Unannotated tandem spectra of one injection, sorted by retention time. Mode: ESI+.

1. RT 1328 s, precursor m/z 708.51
133.0860 6
144.1078 6
205.1063 6
205.2087 6
551.3349 13
607.3924 55
608.3962 12
627.0110 7
663.4515 100
664.4546 34

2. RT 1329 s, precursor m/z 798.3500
117.0911 4
191.1063 77
192.1093 4
235.0961 7
357.1337 8
425.1950 100
426.1976 25

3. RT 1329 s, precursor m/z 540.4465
89.0601 90
133.0858 100
134.0891 5
177.1123 30
298.9771 4
327.2011 25

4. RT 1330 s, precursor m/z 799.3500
191.1064 81
192.1098 12
235.0967 9
357.1317 14
425.1948 100
426.1989 38

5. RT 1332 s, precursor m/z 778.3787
105.0340 18
160.9088 5
172.1577 5
191.1063 100
192.1110 9
228.0357 6
274.8817 6
321.3103 5
425.1940 66
426.1997 12

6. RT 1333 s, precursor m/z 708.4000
133.0858 7
243.0011 6
383.1681 6
464.5351 6
485.1390 6
551.3238 18
607.3890 71
608.3958 36
663.4514 100
664.4546 57

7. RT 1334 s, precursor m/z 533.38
89.0601 19
133.0857 21
205.1062 6
221.1155 6
277.1392 6
533.3806 100

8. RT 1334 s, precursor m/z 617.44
99.1005 3
305.1718 10
361.1984 6
465.2667 3
617.4371 100

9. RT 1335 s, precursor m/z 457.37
86.1030 10
92.0993 9
151.1118 13
178.8228 8
243.1731 14
261.1843 100
441.4858 10

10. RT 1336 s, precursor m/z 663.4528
73.0290 18
495.2652 16
551.3281 96
552.3322 37
607.3898 100
608.3937 50
663.4523 40

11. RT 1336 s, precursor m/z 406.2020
212.1178 100
213.1211 14
313.1437 7
406.2024 26

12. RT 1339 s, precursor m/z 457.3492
51.0168 6
66.9583 6
92.1072 18
172.1999 6
258.2291 6
261.1816 8
302.9242 7
433.1097 7
457.3482 100

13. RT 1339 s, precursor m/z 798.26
191.1064 61
357.1322 5
425.1947 100
426.2007 17

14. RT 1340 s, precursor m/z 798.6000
117.0910 5
191.1064 71
233.1729 6
235.0965 6
357.1294 8
406.2527 5
425.1940 100
426.2006 30
503.8298 6
590.0676 7

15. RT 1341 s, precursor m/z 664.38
495.2664 6
551.3281 64
552.3311 30
553.3381 4
607.3905 100
608.3940 57
609.3969 12

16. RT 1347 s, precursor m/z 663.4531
73.0291 17
495.2681 13
551.3277 100
552.3318 39
607.3897 100
608.3931 46
663.4525 35

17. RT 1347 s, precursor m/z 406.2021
212.1178 100
213.1210 10
313.1438 6
406.2026 23

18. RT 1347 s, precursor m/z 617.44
305.1716 12
311.2577 3
361.1983 4
390.8944 3
400.7798 3
415.3889 3
556.1508 3
617.4373 100

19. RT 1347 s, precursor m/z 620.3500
89.0604 99
97.8530 41
133.0855 100
183.2272 50
205.1060 83
220.8285 47

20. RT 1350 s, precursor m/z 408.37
89.0603 49
95.0168 6
133.0858 44
177.1113 14
195.1225 100
196.1263 5
212.1179 33
213.1210 33
333.2813 5
353.3218 5

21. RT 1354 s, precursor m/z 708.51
307.9210 5
551.3273 23
607.3894 49
608.3926 20
617.8289 5
658.1035 6
663.4520 100
664.4547 45

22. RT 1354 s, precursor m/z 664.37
495.2686 8
551.3278 70
552.3322 30
553.3341 7
607.3900 100
608.3936 55
609.3987 13

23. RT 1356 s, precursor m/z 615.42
89.0602 9
94.0167 4
133.0863 11
177.1120 7
305.1713 10
306.0981 5
311.2572 9
339.2928 5
556.3297 5
615.4224 100

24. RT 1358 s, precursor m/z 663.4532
73.0290 15
495.2654 9
551.3279 88
552.3316 35
607.3909 100
607.4885 4
608.3933 40
663.4529 32

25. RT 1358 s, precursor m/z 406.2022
212.1180 100
213.1212 14
313.1446 8
406.2025 27

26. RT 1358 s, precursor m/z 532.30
89.0602 83
133.0858 100
146.9822 14
177.1117 46
205.1070 28
221.1149 48
277.1411 69
356.6693 14
383.8497 16
487.2740 19

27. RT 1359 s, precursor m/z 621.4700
89.0603 6
133.0860 5
205.1073 5
311.2212 7
397.1140 3
456.3559 3
497.0327 4
621.4692 100

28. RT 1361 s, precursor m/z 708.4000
133.0864 5
156.1986 4
205.1071 5
551.3284 19
607.3907 43
608.3930 9
663.4521 100
664.4512 41

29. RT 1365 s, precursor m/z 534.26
133.0858 7
184.0728 10
221.1147 42
273.0045 5
277.1399 45
465.3750 6
474.2659 6
515.2402 58
516.2461 32
534.2588 100

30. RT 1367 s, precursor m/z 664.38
495.2643 8
551.3282 63
552.3315 28
553.3369 5
607.3902 100
608.3940 56
609.3962 12

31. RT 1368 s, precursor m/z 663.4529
73.0290 12
495.2621 9
551.3278 100
552.3309 34
607.3900 99
608.3932 37
663.4528 34

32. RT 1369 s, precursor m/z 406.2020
195.0916 5
212.1179 100
213.1215 15
313.1435 9
406.2025 26

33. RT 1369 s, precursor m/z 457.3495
54.9064 4
65.9917 5
92.0994 10
388.2530 10
457.3512 100

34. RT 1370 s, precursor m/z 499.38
85.0290 100
89.0606 8
158.9644 12
184.0735 8
226.9509 16
257.1186 16
307.6777 8
439.3781 13
453.8633 9
499.3837 13

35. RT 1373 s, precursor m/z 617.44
97.1017 2
305.1714 9
311.2567 13
313.2732 16
327.2528 8
361.1963 9
367.9902 2
563.4634 3
565.4875 3
617.4376 100

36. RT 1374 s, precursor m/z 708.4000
205.1070 5
551.3278 20
607.3918 43
608.3913 17
663.4524 100
664.4603 36

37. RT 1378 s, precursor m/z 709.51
226.9514 5
405.7944 4
469.9380 4
551.3269 24
584.0533 4
607.3885 54
608.3944 41
663.4531 100
664.4542 67
665.4574 22

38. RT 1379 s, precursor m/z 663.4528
73.0290 13
495.2647 12
551.3273 100
552.3306 37
607.3898 100
608.3928 46
663.4520 38

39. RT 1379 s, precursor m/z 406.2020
195.0912 5
212.1178 100
213.1213 14
313.1441 7
406.2019 25

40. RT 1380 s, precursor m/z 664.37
495.2652 6
551.3279 68
552.3311 33
553.3345 6
607.3901 100
608.3937 59
609.3958 13

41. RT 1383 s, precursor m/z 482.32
89.0602 100
92.0997 11
133.0857 98
177.1124 45
184.0735 33
283.1742 98
284.1781 12
327.2889 83
328.2921 27
341.3047 14

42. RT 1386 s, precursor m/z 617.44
164.9201 2
305.1712 12
311.2569 14
313.2726 10
327.2516 4
361.1968 8
563.4681 3
565.4826 3
577.1461 3
617.4374 100

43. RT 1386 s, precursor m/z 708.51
551.3308 16
552.3329 8
607.3906 57
608.3917 22
663.4533 100
664.4566 50

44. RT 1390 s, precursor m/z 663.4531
73.0290 13
495.2646 10
551.3279 100
552.3317 34
607.3903 100
608.3936 41
663.4521 34

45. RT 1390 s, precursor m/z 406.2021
212.1179 100
213.1212 14
313.1441 8
406.2021 26

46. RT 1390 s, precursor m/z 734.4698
55.9039 3
92.0993 9
167.9796 18
184.0728 5
185.9891 7
478.2321 7
734.4691 100

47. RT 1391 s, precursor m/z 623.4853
73.0292 3
213.0313 3
216.9220 11
226.9504 11
311.2185 19
312.2229 5
367.2445 15
368.2476 4
497.2628 3
623.4847 100

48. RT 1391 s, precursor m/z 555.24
89.0602 23
133.0858 19
142.9384 100
216.9223 15
226.9517 16
255.1589 18
457.1979 45
497.2631 15
537.2268 18
555.2356 71

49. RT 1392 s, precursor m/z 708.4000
133.0859 7
551.3262 20
552.3323 7
607.3893 44
608.3934 21
663.4527 100
664.4573 51

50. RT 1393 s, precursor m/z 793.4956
59.0498 5
69.0588 4
154.1684 5
195.9320 5
198.9740 100
512.4747 6
603.5337 12
619.3470 6
793.4949 39

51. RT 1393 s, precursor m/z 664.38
495.2660 7
551.3278 67
552.3312 32
553.3354 6
607.3900 100
608.3937 58
609.3966 13

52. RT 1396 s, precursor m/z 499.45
85.0289 51
90.9771 33
158.9639 61
184.0734 9
226.9510 100
257.1183 9
439.3765 10
499.4535 51

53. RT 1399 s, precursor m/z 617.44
164.9201 4
305.1720 14
311.2580 10
313.2736 19
327.2530 10
361.1974 4
540.2438 12
563.4677 4
577.1473 11
617.4368 100

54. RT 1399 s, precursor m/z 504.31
92.1000 8
120.9661 9
184.0734 22
195.0033 6
311.1260 6
327.2903 23
429.2373 15
445.2754 8
447.2473 100
448.2513 22

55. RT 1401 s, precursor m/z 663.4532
73.0291 17
89.0603 4
495.2643 11
551.3282 92
552.3326 33
607.3902 100
608.3938 41
663.4533 36

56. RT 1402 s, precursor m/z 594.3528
86.0972 34
92.1064 7
146.9815 100
389.3038 18
411.2861 17
412.2946 5
533.2518 19
534.2563 4
535.2774 52
536.2808 7

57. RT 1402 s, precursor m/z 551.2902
97.1015 5
138.0430 4
317.9356 4
475.8864 4
533.2785 100
534.2829 31
551.2870 29

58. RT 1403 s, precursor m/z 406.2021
212.1180 100
213.1214 16
313.1444 8
406.2021 25

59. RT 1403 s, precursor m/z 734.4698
73.8756 6
92.0999 7
167.9790 22
185.9903 10
301.2098 6
413.2024 10
478.2324 21
479.4728 6
620.7795 7
734.4683 100

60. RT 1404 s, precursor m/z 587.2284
104.1077 7
146.9814 6
288.8730 4
459.2483 19
459.6751 4
511.2164 6
518.3242 14
543.2379 7
544.2452 4
587.2284 100

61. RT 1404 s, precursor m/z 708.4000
120.8940 5
133.0857 21
157.8156 6
205.1066 21
535.0105 6
551.3284 22
607.3885 52
608.3928 25
663.4549 100
664.4590 47

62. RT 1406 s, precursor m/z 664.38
205.1071 5
495.2668 6
551.3275 68
552.3309 34
553.3301 5
607.3903 100
608.3933 56
609.3965 13

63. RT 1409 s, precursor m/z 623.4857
73.0287 6
202.2539 6
232.8008 5
311.2176 20
312.6761 6
334.3509 5
461.8819 5
483.3635 8
581.2405 6
623.4834 100

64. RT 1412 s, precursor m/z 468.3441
72.0816 5
86.0968 5
89.0601 4
104.1073 100
105.1106 6
133.0855 5
184.0732 10
327.2889 39
328.2916 11
468.3438 17

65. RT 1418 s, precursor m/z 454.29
282.9043 7
299.2578 11
313.2731 100
314.2763 22

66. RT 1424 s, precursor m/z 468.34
104.1073 57
184.0729 5
327.2887 100
328.2921 25
468.3442 20

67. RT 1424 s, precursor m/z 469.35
104.1073 66
105.1107 5
184.0731 7
327.2886 100
328.2921 32
329.2953 5
469.3468 7

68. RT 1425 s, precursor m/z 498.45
86.0969 4
104.1073 20
105.1106 5
184.0731 100
185.0766 32
186.0777 7
479.3307 5
498.4507 10

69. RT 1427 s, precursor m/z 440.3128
58.0659 100
76.0765 8
184.0731 16
191.1066 6
299.2579 13
383.3084 4

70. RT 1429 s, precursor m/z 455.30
156.0418 4
299.2569 10
313.2730 100
314.2765 34
315.2792 4

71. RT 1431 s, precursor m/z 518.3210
86.0970 24
104.1073 58
146.9816 95
184.0727 11
313.2731 37
314.2775 6
459.2477 100
460.2508 24
518.3184 12

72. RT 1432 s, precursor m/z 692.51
549.4870 15
550.4907 100
551.4938 30
552.4971 5

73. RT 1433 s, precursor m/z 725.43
133.0858 7
691.4385 100
691.9396 90
692.4410 39
692.9408 6

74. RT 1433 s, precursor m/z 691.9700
109.1013 5
121.1013 4
123.1168 4
135.1169 4
237.2207 7
549.4874 100
550.4908 79
551.4943 20

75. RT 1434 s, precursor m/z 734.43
107.9670 34
133.0857 7
409.0230 7
691.4380 100
691.9401 75
692.4417 46
692.9454 17

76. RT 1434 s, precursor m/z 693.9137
123.0808 5
133.0859 17
177.1122 9
549.4887 9
550.4914 21
551.4944 100
552.4976 27

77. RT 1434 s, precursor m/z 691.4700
109.1014 4
237.2210 5
239.2363 5
549.4874 100
550.4908 55
551.4932 12

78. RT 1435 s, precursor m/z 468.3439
86.0969 4
95.0860 4
104.1073 100
105.1106 4
184.0731 12
313.2723 6
326.2767 5
327.2888 93
328.2922 24
468.3441 17

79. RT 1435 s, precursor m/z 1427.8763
691.4368 5
723.3749 8
1359.8887 86
1360.8901 100
1361.8862 40

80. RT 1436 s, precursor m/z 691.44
237.2209 5
239.2367 4
549.4872 100
550.4905 56
551.4933 11
691.4345 4

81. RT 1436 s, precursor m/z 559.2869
95.0858 5
104.1071 7
184.0730 20
299.2573 100
300.2604 20

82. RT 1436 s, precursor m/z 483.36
86.0969 4
104.1072 19
184.0730 100
185.0766 8
327.2882 25
328.2920 7

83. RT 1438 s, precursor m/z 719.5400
109.1013 6
239.2367 6
563.5027 100
564.5063 58
565.5097 13
576.5084 6
577.5146 44
578.5186 19
691.4394 19
691.9399 11

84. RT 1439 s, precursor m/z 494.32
72.0815 4
104.1073 14
170.0572 6
184.0732 100
185.0766 4
325.2728 13
326.2767 4
339.2886 12
353.3045 9
494.3211 5

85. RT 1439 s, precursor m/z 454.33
115.0866 4
299.2573 20
300.2600 4
313.2731 100
314.2765 22

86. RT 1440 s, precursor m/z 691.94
109.1013 5
121.1014 4
237.2202 7
239.2367 5
549.4871 100
550.4906 79
551.4946 18
691.9391 10

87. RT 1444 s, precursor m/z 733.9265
107.9671 36
691.4380 100
691.9397 82
692.4409 54
692.9407 10

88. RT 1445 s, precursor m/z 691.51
109.1015 5
121.1015 4
237.2211 6
239.2366 5
549.4875 100
550.4908 55
551.4937 13

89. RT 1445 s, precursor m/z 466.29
311.2574 23
312.2609 6
325.2731 100
326.2766 25

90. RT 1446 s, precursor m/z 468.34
104.1073 100
105.1106 4
184.0731 27
326.2773 8
327.2886 100
328.2921 23
468.3449 32

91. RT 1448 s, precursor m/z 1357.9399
191.1429 27
223.1690 100
224.1723 39
263.2002 93
264.2036 45
267.2315 31
373.2732 34
552.3759 27
570.3867 28
602.4139 26

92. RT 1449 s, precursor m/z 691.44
109.1015 4
121.1013 4
237.2208 5
239.2372 5
549.4873 100
550.4907 54
551.4940 13
691.4379 15

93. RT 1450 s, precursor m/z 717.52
121.1011 6
135.1165 6
563.5028 58
575.5027 100
576.5059 63
577.5134 31
691.4379 41
691.9409 17
692.4419 10
707.4017 9

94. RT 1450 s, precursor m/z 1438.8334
345.0769 17
367.1568 18
391.1584 19
395.1143 27
411.1839 17
617.2742 18
705.3619 25
723.3755 100
724.3759 47
805.4185 33

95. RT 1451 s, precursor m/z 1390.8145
295.0622 33
345.0774 29
394.1065 20
395.1139 100
396.1174 22
411.1827 20
438.1316 19
705.3621 16
723.3755 39
1031.5303 21

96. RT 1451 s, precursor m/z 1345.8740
104.1074 3
184.0734 2
292.7376 2
677.4235 3
691.4391 4
1345.8727 100

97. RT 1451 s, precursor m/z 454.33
115.0868 7
299.2580 24
300.2603 4
312.2612 6
313.2730 100
314.2764 25

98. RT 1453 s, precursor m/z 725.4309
691.4381 100
691.9396 83
692.4408 43
692.9435 6

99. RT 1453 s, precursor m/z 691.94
109.1015 6
121.1011 5
135.1168 5
223.1692 4
237.2207 7
239.2358 5
549.4874 100
550.4907 78
551.4943 19
691.9398 32

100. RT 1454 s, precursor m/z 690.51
97.0634 6
99.0788 6
107.0838 7
109.0994 6
121.0992 8
123.0783 6
183.1379 13
369.1950 7
549.4875 100
550.4909 42

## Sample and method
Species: Theonella swinhoei
Acquired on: Q Exactive
Preparation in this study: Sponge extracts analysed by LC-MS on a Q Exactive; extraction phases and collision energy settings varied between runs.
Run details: material: sponge tissue
Data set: Theonella swinhoei (white chemotype)
